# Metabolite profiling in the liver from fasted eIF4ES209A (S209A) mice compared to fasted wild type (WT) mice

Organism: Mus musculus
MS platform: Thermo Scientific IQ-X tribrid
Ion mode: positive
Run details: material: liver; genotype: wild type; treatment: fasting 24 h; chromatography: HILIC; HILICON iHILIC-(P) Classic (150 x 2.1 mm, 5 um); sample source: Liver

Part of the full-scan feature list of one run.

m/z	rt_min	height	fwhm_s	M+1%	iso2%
194.118	7.90	4.1e4	12	-	-
305.135	7.90	3.8e4	7	-	-
249.108	7.93	4.2e5	9	14	-
452.188	7.93	4.0e5	7	24	-
238.093	7.93	2.8e5	10	-	-
123.057	7.93	2.2e5	16	-	-
112.087	7.93	1.9e5	19	-	-
256.093	7.93	1.9e5	7	-	-
111.075	7.93	1.2e5	9	-	-
235.634	7.93	1.2e5	10	-	-
386.167	7.93	8.5e4	7	-	-
248.032	7.93	8.0e4	19	-	-
304.162	7.93	7.3e4	7	-	-
296.117	7.93	7.1e4	10	-	-
422.226	7.93	7.0e4	9	-	-
261.109	7.93	6.2e4	7	-	-
271.167	7.93	6.0e4	19	-	-
189.114	7.93	5.9e4	32	-	-
246.080	7.93	5.3e4	12	-	-
370.247	7.93	5.0e4	19	-	-
186.124	7.93	4.5e4	9	-	-
461.127	7.93	4.4e4	7	-	-
329.220	7.93	4.4e4	10	-	-
273.108	7.93	4.3e4	9	-	-
280.103	7.93	4.3e4	6	-	-
318.130	7.95	5.9e5	10	15	-
266.124	7.95	4.9e5	7	14	-
170.093	7.95	4.6e5	10	6	-
157.074	7.95	3.4e5	7	-	-
537.223	7.95	2.8e5	7	22	-
95.060	7.95	2.7e5	15	-	-
559.159	7.95	2.3e5	9	26	-
198.124	7.95	1.5e5	12	-	-
148.097	7.95	1.3e5	9	-	-
204.135	7.95	9.7e4	6	-	-
367.166	7.95	8.3e4	6	-	-
247.048	7.95	8.0e4	21	-	-
198.209	7.95	7.7e4	9	-	-
124.052	7.95	7.3e4	25	-	-
269.115	7.95	5.3e4	7	-	-
186.106	7.95	5.3e4	9	-	-
98.096	7.95	5.3e4	12	-	-
172.072	7.95	4.3e4	15	-	-
350.122	7.95	4.0e4	19	-	-
246.091	7.95	3.8e4	9	-	-
204.042	7.95	3.6e4	6	-	-
131.082	7.98	3.9e5	9	-	-
101.060	7.98	2.7e5	7	-	-
85.028	7.98	2.6e5	7	-	-
207.049	7.98	2.1e5	7	-	-
434.225	7.98	2.0e5	7	-	-
363.137	7.98	1.9e5	6	-	-
272.172	7.98	1.8e5	7	-	-
100.076	7.98	1.5e5	7	-	-
127.039	7.98	1.2e5	7	-	-
471.105	7.98	1.2e5	6	-	-
135.022	7.98	1.0e5	6	-	-
392.150	7.98	9.7e4	9	-	-
244.166	7.98	9.0e4	10	-	-
249.054	7.98	8.8e4	7	-	-
232.092	7.98	8.7e4	9	-	-
99.044	7.98	6.4e4	7	-	-
86.071	7.98	5.8e4	7	-	-
195.088	7.98	4.9e4	13	-	-
139.111	7.98	4.4e4	16	-	-
153.046	7.98	4.2e4	6	-	-
200.650	7.98	3.6e4	25	-	-
617.839	7.98	3.6e4	16	103	-
482.145	8.00	1.8e5	7	-	-
333.167	8.00	1.1e5	7	-	-
635.675	8.00	1.0e5	9	101	-
905.196	8.00	5.0e4	16	-	-
905.054	8.00	4.8e4	12	-	-
323.182	8.00	4.8e4	9	-	-
116.034	8.03	5.3e5	7	-	-
405.146	8.03	3.2e5	7	-	-
156.042	8.03	2.8e5	9	-	-
278.124	8.03	2.3e5	7	-	-
189.087	8.03	1.5e5	7	-	-
465.202	8.03	1.5e5	9	17	-
74.024	8.03	1.3e5	7	-	-
376.209	8.03	1.1e5	7	-	-
332.146	8.03	8.8e4	7	-	-
238.045	8.03	8.5e4	9	-	-
136.590	8.03	7.4e4	12	-	-
460.195	8.03	7.3e4	7	-	-
329.149	8.03	7.3e4	6	-	-
361.184	8.03	7.2e4	9	-	-
627.175	8.03	4.5e4	7	-	-
274.069	8.03	4.5e4	6	-	-
310.114	8.05	5.5e5	9	14	-
264.108	8.05	1.8e5	15	18	-
291.119	8.05	1.5e5	10	-	-
130.061	8.05	1.4e5	7	-	-
101.035	8.05	1.2e5	9	-	-
431.120	8.05	1.1e5	6	-	-
983.178	8.05	1.1e5	6	-	-
292.103	8.05	1.0e5	10	-	-
163.073	8.05	1.0e5	7	-	-
248.113	8.05	8.8e4	18	-	-
119.058	8.05	5.0e4	7	-	-
274.104	8.05	3.7e4	10	-	-
85.346	8.08	1.2e5	9	-	-
208.064	8.08	7.6e4	9	-	-
85.348	8.08	7.5e4	9	-	-
428.180	8.08	7.3e4	7	24	-
790.100	8.08	7.0e4	10	-	-
339.109	8.08	6.5e4	9	-	-
301.127	8.08	4.9e4	7	-	-
792.174	8.08	4.6e4	15	-	-
183.419	8.08	4.5e4	10	-	-
184.732	8.08	4.3e4	12	-	-
275.053	8.10	3.1e5	9	-	-
399.130	8.10	2.1e5	7	-	-
125.000	8.10	1.5e5	10	-	-
436.139	8.10	1.3e5	9	-	-
227.114	8.10	1.0e5	10	-	-
951.188	8.10	7.5e4	7	40	-
412.114	8.10	5.2e4	7	-	-
214.084	8.10	5.1e4	9	-	-
261.127	8.10	4.6e4	9	-	-
491.158	8.10	4.5e4	9	-	-
636.344	8.10	3.8e4	13	-	-
395.162	8.13	3.2e5	9	13	-
262.051	8.13	2.7e5	10	-	-
230.187	8.13	2.0e5	12	14	-
185.071	8.13	1.8e5	12	-	-
102.091	8.13	1.7e5	10	-	-
531.137	8.13	1.3e5	12	20	-
123.041	8.13	7.1e4	18	-	-
252.108	8.15	4.9e5	9	10	-
120.102	8.15	4.3e5	12	-	-
175.108	8.15	4.2e5	10	-	-
345.106	8.15	1.4e5	9	-	-
234.098	8.15	1.2e5	11	-	-
184.097	8.15	6.2e4	9	-	-
344.135	8.15	5.8e4	9	-	-
338.075	8.15	4.3e4	8	-	-
142.086	8.15	3.8e4	48	-	-
238.075	8.15	3.6e4	6	-	-
206.056	8.18	5.1e5	9	6	-
247.093	8.18	4.8e5	9	11	-
156.066	8.18	3.3e5	8	-	-
164.092	8.18	2.8e5	9	-	-
161.129	8.18	2.7e5	9	-	-
222.029	8.18	2.0e5	8	-	-
219.098	8.18	1.2e5	9	-	-
186.053	8.18	9.1e4	12	-	-
230.066	8.18	5.5e4	8	-	-
184.052	8.18	4.8e4	12	-	-
939.782	8.18	4.4e4	19	-	-
308.070	8.18	3.7e4	10	-	-
242.064	8.20	3.8e5	6	-	-
246.098	8.20	1.9e5	11	-	-
234.077	8.20	1.7e5	8	-	-
811.747	8.20	1.0e5	10	133	-
214.012	8.20	9.9e4	6	-	-
258.038	8.20	9.0e4	6	-	-
158.045	8.23	5.0e5	9	-	-
198.038	8.23	4.2e5	8	-	-
113.071	8.23	3.8e5	7	-	-
115.087	8.23	2.1e5	7	-	-
384.116	8.23	1.9e5	9	16	-
631.003	8.23	1.7e5	9	91	-
177.100	8.23	1.1e5	7	-	-
609.314	8.23	1.0e5	10	-	-
330.074	8.23	1.0e5	9	-	-
70.065	8.23	9.0e4	10	-	-
318.101	8.23	8.6e4	15	-	-
290.160	8.23	8.6e4	8	-	-
112.039	8.23	8.4e4	7	-	-
114.055	8.23	8.1e4	10	-	-
138.066	8.23	6.6e4	32	-	-
133.097	8.23	6.5e4	9	-	-
140.034	8.23	6.2e4	7	-	-
198.085	8.23	6.0e4	6	-	-
376.146	8.23	4.8e4	12	-	-
125.107	8.23	3.8e4	9	-	-
160.074	8.23	3.7e4	7	-	-
244.082	8.23	3.5e4	9	-	-
86.096	8.25	4.9e5	13	4	-
609.063	8.25	8.2e4	10	78	-
374.145	8.25	7.4e4	9	-	-
308.065	8.25	4.9e4	10	-	-
183.053	8.25	3.9e4	9	-	-
360.151	8.25	3.9e4	15	-	-
939.924	8.25	3.7e4	13	-	-
339.177	8.28	4.2e5	10	15	-
195.003	8.28	3.8e5	6	-	-
161.092	8.28	2.1e5	9	-	-
470.048	8.28	1.1e5	10	-	-
327.025	8.28	1.1e5	7	-	-
367.018	8.28	9.2e4	6	-	-
298.036	8.28	5.5e4	7	-	-
362.128	8.28	5.1e4	7	-	-
145.061	8.28	4.7e4	10	-	-
270.098	8.30	2.0e5	9	-	-
247.129	8.30	1.2e5	9	-	-
190.048	8.30	6.9e4	7	-	-
562.095	8.30	5.5e4	7	-	-
